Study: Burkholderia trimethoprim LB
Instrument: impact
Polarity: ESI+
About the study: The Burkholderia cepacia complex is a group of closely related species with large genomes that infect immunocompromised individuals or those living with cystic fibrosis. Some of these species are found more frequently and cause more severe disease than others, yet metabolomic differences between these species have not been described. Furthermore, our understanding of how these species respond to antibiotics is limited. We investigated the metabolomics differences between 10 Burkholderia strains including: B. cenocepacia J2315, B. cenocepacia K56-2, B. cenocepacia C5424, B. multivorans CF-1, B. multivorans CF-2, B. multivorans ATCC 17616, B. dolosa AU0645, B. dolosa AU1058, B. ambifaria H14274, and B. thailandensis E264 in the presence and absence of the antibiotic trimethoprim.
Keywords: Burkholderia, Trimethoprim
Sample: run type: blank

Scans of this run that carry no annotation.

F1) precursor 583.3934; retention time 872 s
main peaks, above 20% of base peak: 583.3919.

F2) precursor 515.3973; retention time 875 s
main peaks, above 20% of base peak: 112.0280 / 231.1429 / 295.1952 / 350.2581 / 350.7593 / 515.3970. other peaks, below 20%: 85.1006 / 95.0855 / 131.0014 / 223.0493 / 240.1486 / 313.2059 / 331.2159 / 351.2611 / 387.2424 / 388.2448.

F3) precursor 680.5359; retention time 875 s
main peaks, above 20% of base peak: 350.2577 / 350.7597 / 353.2663 / 515.3964 / 515.8976. other peaks, below 20%: 231.1428 / 351.2607 / 354.2697 / 387.2426 / 516.3994.

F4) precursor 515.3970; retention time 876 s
main peaks, above 20% of base peak: 112.0278 / 223.0490 / 231.1427 / 350.2577 / 350.7597 / 515.3963. other peaks, below 20%: 85.1008 / 95.0851 / 131.0014 / 240.1479 / 295.1951 / 313.2054 / 313.2751 / 331.2160 / 351.2617 / 387.2420.

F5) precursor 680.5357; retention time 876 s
main peaks, above 20% of base peak: 350.2577 / 350.7593 / 353.2661 / 515.3959 / 515.8978. other peaks, below 20%: 231.1430 / 351.2608 / 354.2697 / 516.3990.

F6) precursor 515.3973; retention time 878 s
main peaks, above 20% of base peak: 112.0280 / 223.0489 / 231.1429 / 350.2575 / 350.7594 / 515.3956. other peaks, below 20%: 85.1013 / 95.0856 / 131.0015 / 240.1481 / 295.1943 / 313.2047 / 331.2161 / 351.2606 / 387.2423.

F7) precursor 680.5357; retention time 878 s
main peaks, above 20% of base peak: 350.2577 / 350.7594 / 353.2662 / 515.3956 / 515.8977. other peaks, below 20%: 231.1429 / 351.2608 / 354.2699 / 516.3986.

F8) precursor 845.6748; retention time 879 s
main peaks, above 20% of base peak: 350.2576 / 350.7594 / 515.3958 / 515.8975. other peaks, below 20%: 351.2609 / 516.3987.

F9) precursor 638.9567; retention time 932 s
main peaks, above 20% of base peak: 117.0904 / 638.9519.

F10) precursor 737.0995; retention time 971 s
main peaks, above 20% of base peak: 378.2890 / 381.2975. other peaks, below 20%: 378.7909 / 379.2921 / 382.3008 / 557.4423 / 557.9440.

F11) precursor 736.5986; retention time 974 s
main peaks, above 20% of base peak: 378.2894 / 378.7910 / 381.2974 / 382.3012 / 557.4424 / 557.9447. other peaks, below 20%: 245.1588 / 379.2924 / 558.4456.

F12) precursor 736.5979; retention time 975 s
main peaks, above 20% of base peak: 378.2887 / 378.7906 / 381.2972 / 557.4421 / 557.9442. other peaks, below 20%: 245.1583 / 379.2924 / 382.3008 / 558.4448.

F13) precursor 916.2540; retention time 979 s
main peaks, above 20% of base peak: 378.2891 / 378.7908 / 557.4424 / 557.9453. other peaks, below 20%: 379.2918 / 558.4448 / 558.9478.

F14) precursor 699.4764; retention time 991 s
main peaks, above 20% of base peak: 699.4756. other peaks, below 20%: 697.4971.

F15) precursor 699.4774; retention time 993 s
main peaks, above 20% of base peak: 699.4753. other peaks, below 20%: 696.9915.

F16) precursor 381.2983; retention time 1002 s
main peaks, above 20% of base peak: 212.2377 / 214.2530. other peaks, below 20%: 186.2223 / 242.2830 / 381.2996.

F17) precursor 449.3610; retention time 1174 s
main peaks, above 20% of base peak: 184.2066 / 310.3483 / 312.3638 / 449.3617. other peaks, below 20%: 172.2052.

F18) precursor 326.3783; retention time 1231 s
main peaks, above 20% of base peak: 186.2220 / 326.3782. other peaks, below 20%: 184.2057.

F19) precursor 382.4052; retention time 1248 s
main peaks, above 20% of base peak: 382.4044. other peaks, below 20%: 214.2166.

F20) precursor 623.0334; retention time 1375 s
main peaks, above 20% of base peak: 331.9526 / 351.9596 / 393.9714 / 455.9861 / 475.9938 / 477.9920 / 540.0057 / 623.0315.

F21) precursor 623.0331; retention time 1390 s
main peaks, above 20% of base peak: 331.9548 / 393.9708 / 413.9763 / 415.9746 / 455.9873 / 475.9926 / 477.9879 / 540.0065 / 558.0159 / 623.0346.

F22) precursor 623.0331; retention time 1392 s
main peaks, above 20% of base peak: 289.9410 / 331.9538 / 393.9697 / 413.9756 / 455.9881 / 475.9925 / 477.9895 / 540.0049 / 558.0176 / 623.0309.

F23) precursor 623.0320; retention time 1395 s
main peaks, above 20% of base peak: 331.9535 / 393.9709 / 415.9750 / 475.9941 / 477.9901 / 540.0067 / 558.0184 / 623.0313.

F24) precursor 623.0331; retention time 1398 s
main peaks, above 20% of base peak: 331.9542 / 393.9698 / 413.9745 / 415.9731 / 455.9893 / 475.9948 / 477.9920 / 540.0072 / 558.0163 / 623.0314.

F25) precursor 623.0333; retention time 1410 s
main peaks, above 20% of base peak: 331.9523 / 393.9702 / 413.9794 / 455.9871 / 475.9918 / 477.9889 / 540.0073 / 558.0178 / 623.0331.

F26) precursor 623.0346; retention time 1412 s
main peaks, above 20% of base peak: 331.9549 / 351.9590 / 393.9706 / 413.9749 / 415.9714 / 455.9863 / 475.9935 / 477.9895 / 540.0048 / 558.0137 / 623.0295. other peaks, below 20%: 289.9434.

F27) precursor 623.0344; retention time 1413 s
main peaks, above 20% of base peak: 331.9527 / 393.9703 / 413.9767 / 455.9859 / 475.9949 / 477.9877 / 540.0065 / 558.0168 / 623.0314.

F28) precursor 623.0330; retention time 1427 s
main peaks, above 20% of base peak: 331.9538 / 393.9728 / 475.9945 / 477.9915 / 540.0072 / 558.0189 / 623.0336.

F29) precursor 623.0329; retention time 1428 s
main peaks, above 20% of base peak: 331.9526 / 393.9708 / 413.9783 / 415.9721 / 477.9901 / 540.0063 / 558.0176 / 623.0302.
